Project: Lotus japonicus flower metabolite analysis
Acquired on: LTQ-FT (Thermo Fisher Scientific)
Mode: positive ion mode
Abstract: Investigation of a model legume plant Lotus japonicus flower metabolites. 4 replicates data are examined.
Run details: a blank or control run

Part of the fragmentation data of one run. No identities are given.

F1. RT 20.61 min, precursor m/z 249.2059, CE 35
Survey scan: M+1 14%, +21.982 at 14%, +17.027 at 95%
• 115.013(31)
• 117.015(13)
• 173.008(100)
• 174.001(9)
• 174.970(6)
• 204.992(3)
• 230.835(5)

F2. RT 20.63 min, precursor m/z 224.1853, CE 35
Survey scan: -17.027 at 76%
• 197.114(3)
• 207.090(100)

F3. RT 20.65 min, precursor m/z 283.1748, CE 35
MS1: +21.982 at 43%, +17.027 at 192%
• 89.081(8)
• 133.073(12)
• 177.025(9)
• 195.198(4)
• 239.126(100)

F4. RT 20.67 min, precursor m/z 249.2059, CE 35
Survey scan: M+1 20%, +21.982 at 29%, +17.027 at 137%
• 101.077(6)
• 114.991(34)
• 116.134(3)
• 117.051(12)
• 132.990(2)
• 173.060(100)
• 174.129(11)
• 175.060(6)
• 204.984(2)
• 230.963(5)

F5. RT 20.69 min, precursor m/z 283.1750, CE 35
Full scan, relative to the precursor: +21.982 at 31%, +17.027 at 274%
• 89.049(8)
• 133.028(17)
• 177.024(13)
• 195.206(3)
• 221.110(2)
• 239.082(100)

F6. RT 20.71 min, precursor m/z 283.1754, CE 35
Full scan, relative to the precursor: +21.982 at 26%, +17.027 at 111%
• 89.109(9)
• 133.046(19)
• 177.049(14)
• 195.156(4)
• 221.123(2)
• 239.074(100)
• 265.174(2)

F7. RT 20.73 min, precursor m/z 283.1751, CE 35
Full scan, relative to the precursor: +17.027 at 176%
• 89.090(13)
• 133.093(23)
• 177.009(17)
• 195.149(5)
• 221.021(2)
• 239.113(100)
• 265.084(3)

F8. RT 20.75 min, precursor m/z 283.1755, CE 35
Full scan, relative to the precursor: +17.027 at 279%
• 89.012(13)
• 133.080(32)
• 177.057(22)
• 195.152(6)
• 221.150(3)
• 239.162(100)
• 265.106(4)

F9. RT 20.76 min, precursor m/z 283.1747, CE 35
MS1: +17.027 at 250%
• 89.051(15)
• 132.987(30)
• 176.997(22)
• 195.142(6)
• 221.091(4)
• 239.113(100)
• 265.262(3)

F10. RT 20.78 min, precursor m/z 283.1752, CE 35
• 89.078(18)
• 133.033(38)
• 176.984(29)
• 178.143(2)
• 195.139(6)
• 203.109(2)
• 221.035(3)
• 239.135(100)
• 265.044(4)

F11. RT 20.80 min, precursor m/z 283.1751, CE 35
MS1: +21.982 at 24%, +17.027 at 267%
• 88.994(21)
• 133.067(39)
• 134.105(2)
• 177.024(24)
• 178.061(3)
• 195.055(6)
• 221.076(3)
• 239.065(100)
• 240.998(2)
• 265.125(5)

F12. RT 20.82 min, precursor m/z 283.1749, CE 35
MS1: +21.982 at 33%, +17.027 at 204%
• 89.043(23)
• 133.065(47)
• 134.079(3)
• 176.988(35)
• 195.077(10)
• 221.005(4)
• 239.112(100)
• 241.135(2)
• 265.113(5)

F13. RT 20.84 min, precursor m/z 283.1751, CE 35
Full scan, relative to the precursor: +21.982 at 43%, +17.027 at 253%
• 89.069(26)
• 133.084(51)
• 134.140(3)
• 177.078(34)
• 178.114(3)
• 195.092(9)
• 221.080(5)
• 239.059(100)
• 265.111(6)

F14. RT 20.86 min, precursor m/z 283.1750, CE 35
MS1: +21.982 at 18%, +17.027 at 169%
• 89.098(23)
• 133.040(47)
• 177.055(36)
• 178.059(3)
• 195.249(9)
• 203.048(2)
• 220.872(6)
• 239.092(100)
• 241.977(2)
• 265.038(5)

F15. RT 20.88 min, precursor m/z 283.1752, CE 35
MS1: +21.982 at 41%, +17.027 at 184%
• 89.002(24)
• 133.033(50)
• 134.163(3)
• 177.020(40)
• 178.004(3)
• 195.088(7)
• 220.925(5)
• 239.144(100)
• 265.179(5)

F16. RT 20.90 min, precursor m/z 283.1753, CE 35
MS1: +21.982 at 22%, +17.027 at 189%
• 89.019(33)
• 133.043(64)
• 134.143(4)
• 177.053(46)
• 178.100(4)
• 195.075(12)
• 202.995(2)
• 220.901(6)
• 239.142(100)
• 265.077(5)

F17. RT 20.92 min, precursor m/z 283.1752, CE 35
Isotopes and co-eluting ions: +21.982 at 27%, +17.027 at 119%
• 89.002(34)
• 133.034(64)
• 177.108(50)
• 178.060(3)
• 195.134(14)
• 221.032(6)
• 239.136(100)
• 241.032(2)
• 265.022(5)

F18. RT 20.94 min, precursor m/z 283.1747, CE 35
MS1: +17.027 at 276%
• 89.061(26)
• 132.987(54)
• 133.948(2)
• 176.969(42)
• 178.121(3)
• 195.179(8)
• 203.059(3)
• 221.187(5)
• 237.075(2)
• 239.107(100)
• 240.995(2)
• 264.985(6)

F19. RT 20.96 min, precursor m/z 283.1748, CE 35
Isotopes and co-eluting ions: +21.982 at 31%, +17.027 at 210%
• 88.970(33)
• 133.041(63)
• 134.066(4)
• 177.048(47)
• 178.080(3)
• 195.169(12)
• 203.033(2)
• 220.981(7)
• 239.050(100)
• 265.139(6)

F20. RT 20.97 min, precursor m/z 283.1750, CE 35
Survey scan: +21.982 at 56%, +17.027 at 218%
• 89.021(38)
• 133.124(82)
• 134.100(6)
• 176.983(55)
• 178.073(3)
• 195.120(14)
• 220.961(7)
• 239.198(100)
• 241.007(2)
• 265.061(4)

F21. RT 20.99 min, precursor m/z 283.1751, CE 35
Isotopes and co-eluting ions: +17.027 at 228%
• 88.975(41)
• 133.004(76)
• 134.016(4)
• 177.041(64)
• 178.107(3)
• 195.110(17)
• 221.060(8)
• 239.076(100)
• 265.003(7)

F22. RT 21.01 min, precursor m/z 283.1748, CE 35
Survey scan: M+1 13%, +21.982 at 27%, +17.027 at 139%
• 88.959(40)
• 132.995(72)
• 134.085(3)
• 176.986(54)
• 178.073(4)
• 195.118(13)
• 221.094(6)
• 239.091(100)
• 265.028(6)

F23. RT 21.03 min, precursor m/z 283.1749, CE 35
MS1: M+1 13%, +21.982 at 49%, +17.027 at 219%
• 89.001(46)
• 90.117(2)
• 133.031(87)
• 134.021(5)
• 177.000(62)
• 178.104(4)
• 195.089(16)
• 220.979(5)
• 239.120(100)
• 265.036(8)

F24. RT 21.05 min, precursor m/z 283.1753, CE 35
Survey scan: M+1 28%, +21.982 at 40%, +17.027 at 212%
• 88.991(37)
• 133.003(67)
• 134.092(5)
• 177.070(50)
• 178.122(4)
• 195.201(12)
• 220.955(5)
• 239.090(100)
• 264.873(5)

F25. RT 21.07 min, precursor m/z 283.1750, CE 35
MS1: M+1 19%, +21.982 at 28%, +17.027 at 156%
• 89.122(39)
• 133.033(70)
• 133.983(4)
• 177.044(50)
• 178.101(3)
• 195.143(12)
• 221.078(6)
• 239.139(100)
• 265.021(7)

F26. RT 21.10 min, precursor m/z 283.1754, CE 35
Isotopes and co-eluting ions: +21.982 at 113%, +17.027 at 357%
• 89.082(17)
• 133.006(33)
• 134.068(2)
• 177.092(25)
• 195.045(6)
• 239.093(100)
• 265.108(3)

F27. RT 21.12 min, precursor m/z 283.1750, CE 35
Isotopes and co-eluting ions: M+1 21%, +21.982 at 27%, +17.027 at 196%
• 89.006(14)
• 133.030(27)
• 177.142(19)
• 195.086(6)
• 221.087(3)
• 239.086(100)

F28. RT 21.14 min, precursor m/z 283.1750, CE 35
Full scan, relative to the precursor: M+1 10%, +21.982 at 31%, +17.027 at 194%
• 89.103(10)
• 133.113(19)
• 176.952(13)
• 195.134(4)
• 221.138(2)
• 239.107(100)

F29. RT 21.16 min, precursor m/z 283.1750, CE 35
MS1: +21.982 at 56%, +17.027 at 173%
• 89.071(6)
• 133.062(12)
• 177.047(9)
• 195.141(2)
• 239.133(100)

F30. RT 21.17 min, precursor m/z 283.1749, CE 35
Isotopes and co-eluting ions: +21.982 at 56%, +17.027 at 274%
• 89.060(5)
• 133.090(8)
• 177.088(6)
• 239.180(100)

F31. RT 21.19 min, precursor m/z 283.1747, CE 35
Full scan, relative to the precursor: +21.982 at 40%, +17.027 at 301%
• 88.984(4)
• 133.149(7)
• 177.080(5)
• 239.178(100)

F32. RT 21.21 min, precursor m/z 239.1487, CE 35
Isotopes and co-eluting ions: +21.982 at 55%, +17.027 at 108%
• 89.039(42)
• 133.130(100)
• 134.028(6)
• 151.094(9)
• 176.995(19)
• 195.073(26)
• 221.020(4)

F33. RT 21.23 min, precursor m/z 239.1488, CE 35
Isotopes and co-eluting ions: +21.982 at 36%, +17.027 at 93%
• 88.998(41)
• 133.023(100)
• 134.151(7)
• 151.162(10)
• 177.017(20)
• 193.145(2)
• 195.176(32)
• 221.153(3)

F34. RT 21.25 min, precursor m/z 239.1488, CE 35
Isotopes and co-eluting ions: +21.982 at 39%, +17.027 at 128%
• 89.037(43)
• 133.081(100)
• 151.055(8)
• 177.048(22)
• 178.096(3)
• 195.175(26)
• 221.058(3)

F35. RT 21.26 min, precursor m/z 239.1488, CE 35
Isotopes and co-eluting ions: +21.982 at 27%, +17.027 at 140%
• 89.028(42)
• 90.090(3)
• 133.017(100)
• 134.127(8)
• 151.043(8)
• 176.971(21)
• 195.103(25)
• 220.986(3)

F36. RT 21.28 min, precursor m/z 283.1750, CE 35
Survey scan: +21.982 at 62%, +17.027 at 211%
• 89.111(2)
• 133.015(4)
• 177.011(3)
• 239.136(100)

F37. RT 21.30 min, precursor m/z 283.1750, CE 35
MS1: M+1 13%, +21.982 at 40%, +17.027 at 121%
• 89.077(3)
• 133.067(5)
• 177.086(3)
• 239.111(100)

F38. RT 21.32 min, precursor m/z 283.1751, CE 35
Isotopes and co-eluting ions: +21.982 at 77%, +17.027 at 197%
• 89.041(3)
• 132.956(5)
• 177.075(3)
• 239.110(100)

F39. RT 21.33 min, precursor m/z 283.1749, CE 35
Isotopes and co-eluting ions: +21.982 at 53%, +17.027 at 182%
• 89.043(3)
• 133.091(5)
• 177.119(4)
• 239.095(100)

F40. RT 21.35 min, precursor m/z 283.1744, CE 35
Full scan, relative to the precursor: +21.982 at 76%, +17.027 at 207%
• 88.978(2)
• 133.063(5)
• 177.007(4)
• 239.175(100)

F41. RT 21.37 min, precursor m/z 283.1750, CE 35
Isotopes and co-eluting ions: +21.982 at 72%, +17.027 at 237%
• 89.017(3)
• 133.024(6)
• 176.997(4)
• 239.134(100)

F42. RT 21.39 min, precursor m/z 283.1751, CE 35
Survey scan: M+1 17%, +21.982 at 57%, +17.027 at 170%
• 89.027(3)
• 133.029(5)
• 177.089(4)
• 239.123(100)

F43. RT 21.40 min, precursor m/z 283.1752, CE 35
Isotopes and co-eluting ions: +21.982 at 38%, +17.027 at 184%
• 132.983(6)
• 177.034(4)
• 239.102(100)

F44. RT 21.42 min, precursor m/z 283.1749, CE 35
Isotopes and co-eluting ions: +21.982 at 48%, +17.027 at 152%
• 89.116(3)
• 133.059(5)
• 177.046(5)
• 239.122(100)

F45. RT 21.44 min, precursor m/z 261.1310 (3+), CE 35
• 99.885(9)
• 125.041(7)
• 137.118(7)
• 152.811(19)
• 173.947(22)
• 185.004(11)
• 201.056(5)
• 209.067(11)
• 214.859(37)
• 216.422(15)
• 218.885(57)
• 219.938(29)
• 220.965(100)
• 225.037(9)
• 227.067(9)
• 231.969(21)
• 238.822(6)
• 242.934(81)
• 243.903(31)
• 245.146(12)
• 278.888(17)
• 393.257(7)

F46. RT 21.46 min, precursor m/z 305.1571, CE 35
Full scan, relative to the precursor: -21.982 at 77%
• 173.000(3)
• 223.278(4)
• 230.197(3)
• 234.128(3)
• 244.848(8)
• 257.936(6)
• 259.038(19)
• 261.285(8)
• 262.951(57)
• 263.875(47)
• 264.896(31)
• 266.004(6)
• 267.972(5)
• 269.273(4)
• 278.907(4)
• 280.850(14)
• 281.806(8)
• 282.867(8)
• 286.054(25)
• 287.047(100)
• 288.056(24)
• 289.005(20)

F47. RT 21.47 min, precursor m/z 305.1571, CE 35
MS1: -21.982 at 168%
• 113.076(7)
• 174.851(4)
• 177.058(6)
• 199.082(4)
• 210.181(4)
• 258.033(8)
• 259.109(29)
• 260.025(7)
• 261.007(28)
• 261.930(6)
• 262.858(39)
• 263.938(56)
• 264.866(39)
• 269.153(12)
• 271.248(5)
• 276.031(7)
• 277.134(4)
• 280.961(12)
• 281.856(4)
• 287.092(100)
• 287.968(20)
• 288.984(33)

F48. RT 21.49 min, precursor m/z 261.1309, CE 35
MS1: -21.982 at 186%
• 158.855(4)
• 163.199(9)
• 173.042(11)
• 176.935(8)
• 185.980(11)
• 187.218(6)
• 189.988(11)
• 198.956(8)
• 204.063(22)
• 205.237(13)
• 218.946(100)
• 219.931(61)
• 221.021(91)
• 225.245(22)
• 226.955(5)
• 231.969(13)
• 237.845(12)
• 238.808(36)
• 243.042(88)
• 243.913(27)
• 245.131(7)
• 246.034(15)

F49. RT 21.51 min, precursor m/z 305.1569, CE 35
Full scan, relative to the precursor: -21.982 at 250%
• 189.005(6)
• 236.974(7)
• 240.973(6)
• 243.013(8)
• 244.994(10)
• 246.302(9)
• 250.136(6)
• 258.024(8)
• 258.874(24)
• 261.195(14)
• 262.199(16)
• 262.949(75)
• 263.977(54)
• 265.020(43)
• 269.023(8)
• 276.926(11)
• 280.757(16)
• 283.209(7)
• 286.106(41)
• 286.958(100)
• 288.015(43)
• 289.057(16)

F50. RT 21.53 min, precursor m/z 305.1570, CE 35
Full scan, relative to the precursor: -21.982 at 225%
• 113.047(3)
• 119.067(2)
• 159.177(3)
• 177.026(2)
• 190.025(2)
• 218.070(3)
• 227.214(3)
• 241.032(6)
• 245.072(4)
• 259.013(12)
• 261.131(13)
• 262.941(57)
• 264.021(38)
• 264.930(30)
• 269.338(4)
• 275.218(5)
• 282.022(4)
• 282.767(4)
• 286.249(20)
• 286.988(100)
• 289.181(7)

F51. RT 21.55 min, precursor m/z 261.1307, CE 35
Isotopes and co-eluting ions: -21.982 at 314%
• 99.075(4)
• 129.125(7)
• 173.965(7)
• 186.118(7)
• 190.969(11)
• 197.166(19)
• 202.901(10)
• 214.079(11)
• 215.153(5)
• 217.231(12)
• 218.982(100)
• 219.962(23)
• 221.014(99)
• 223.025(6)
• 227.050(5)
• 232.222(6)
• 233.109(6)
• 235.233(5)
• 238.776(16)
• 241.853(25)
• 243.167(92)
• 245.087(5)

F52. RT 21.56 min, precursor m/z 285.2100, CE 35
• 239.069(100)
• 240.107(12)

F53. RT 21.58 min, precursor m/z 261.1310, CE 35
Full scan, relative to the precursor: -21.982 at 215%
• 106.971(4)
• 129.043(4)
• 173.110(8)
• 184.997(12)
• 186.015(12)
• 203.936(10)
• 214.229(6)
• 214.967(28)
• 216.065(6)
• 217.261(14)
• 218.815(72)
• 219.877(44)
• 220.934(100)
• 225.012(8)
• 229.071(4)
• 231.992(10)
• 238.897(9)
• 242.077(22)
• 243.102(51)
• 244.007(13)
• 245.117(12)
• 252.158(5)

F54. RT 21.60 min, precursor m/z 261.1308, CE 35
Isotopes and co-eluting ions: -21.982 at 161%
• 143.839(6)
• 144.926(6)
• 155.091(5)
• 186.084(16)
• 189.141(2)
• 199.040(7)
• 201.870(4)
• 202.873(11)
• 205.059(3)
• 215.024(17)
• 217.187(20)
• 218.947(100)
• 220.142(65)
• 220.963(84)
• 222.867(7)
• 227.136(3)
• 236.810(8)
• 238.210(14)
• 238.898(7)
• 243.015(46)
• 243.996(47)
• 245.097(12)

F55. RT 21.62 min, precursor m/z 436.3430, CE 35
• 149.191(4)
• 278.925(2)
• 390.952(100)
• 392.066(7)

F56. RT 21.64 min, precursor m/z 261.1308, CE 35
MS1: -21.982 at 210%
• 129.047(3)
• 145.172(4)
• 162.063(3)
• 172.063(3)
• 180.858(3)
• 184.923(2)
• 185.956(14)
• 193.070(2)
• 203.041(12)
• 215.025(29)
• 216.114(7)
• 217.088(15)
• 218.880(100)
• 219.994(42)
• 220.914(58)
• 225.055(5)
• 226.989(12)
• 230.237(3)
• 231.988(27)
• 238.844(17)
• 242.197(20)
• 243.010(39)

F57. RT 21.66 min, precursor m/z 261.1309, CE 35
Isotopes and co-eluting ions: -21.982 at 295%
• 127.166(7)
• 159.020(6)
• 163.037(7)
• 172.996(11)
• 184.976(7)
• 186.089(11)
• 187.080(6)
• 204.182(20)
• 215.021(15)
• 216.072(11)
• 217.056(6)
• 218.798(72)
• 219.979(85)
• 220.930(100)
• 224.842(10)
• 227.163(11)
• 231.839(8)
• 232.845(13)
• 242.009(31)
• 242.928(48)
• 244.260(11)
• 245.223(17)

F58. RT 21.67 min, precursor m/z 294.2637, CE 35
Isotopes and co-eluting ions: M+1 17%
• 173.057(3)
• 249.076(100)
• 250.080(15)

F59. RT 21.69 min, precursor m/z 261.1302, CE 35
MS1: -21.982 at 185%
• 186.895(8)
• 197.042(18)
• 199.091(14)
• 204.150(11)
• 205.055(8)
• 215.193(23)
• 216.145(14)
• 218.952(49)
• 219.977(50)
• 220.993(100)
• 225.092(5)
• 227.041(13)
• 229.031(5)
• 231.863(18)
• 238.115(6)
• 238.983(10)
• 240.858(8)
• 241.770(21)
• 243.065(70)
• 244.141(38)
• 245.144(5)
• 248.719(4)

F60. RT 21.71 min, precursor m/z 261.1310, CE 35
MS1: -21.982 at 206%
• 99.045(3)
• 123.123(4)
• 156.042(4)
• 171.064(3)
• 173.204(7)
• 187.103(4)
• 187.809(3)
• 196.978(7)
• 206.228(9)
• 216.119(17)
• 217.105(5)
• 218.162(7)
• 218.951(56)
• 219.823(50)
• 220.908(75)
• 224.898(4)
• 225.804(4)
• 226.890(12)
• 232.140(8)
• 238.994(8)
• 243.206(100)
• 247.934(3)

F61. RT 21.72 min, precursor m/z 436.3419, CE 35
• 149.036(3)
• 278.976(2)
• 390.947(100)
• 391.988(10)

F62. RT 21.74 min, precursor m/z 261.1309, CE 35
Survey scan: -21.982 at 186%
• 131.051(6)
• 179.040(4)
• 185.043(7)
• 185.931(8)
• 191.040(4)
• 202.853(7)
• 204.131(12)
• 205.108(5)
• 205.774(10)
• 214.045(22)
• 216.220(4)
• 216.962(35)
• 218.783(100)
• 219.932(34)
• 221.013(66)
• 227.179(8)
• 232.086(23)
• 238.882(16)
• 242.248(18)
• 243.050(96)
• 243.891(16)
• 245.097(4)

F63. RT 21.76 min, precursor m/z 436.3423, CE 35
• 149.072(3)
• 390.974(100)
• 391.975(8)
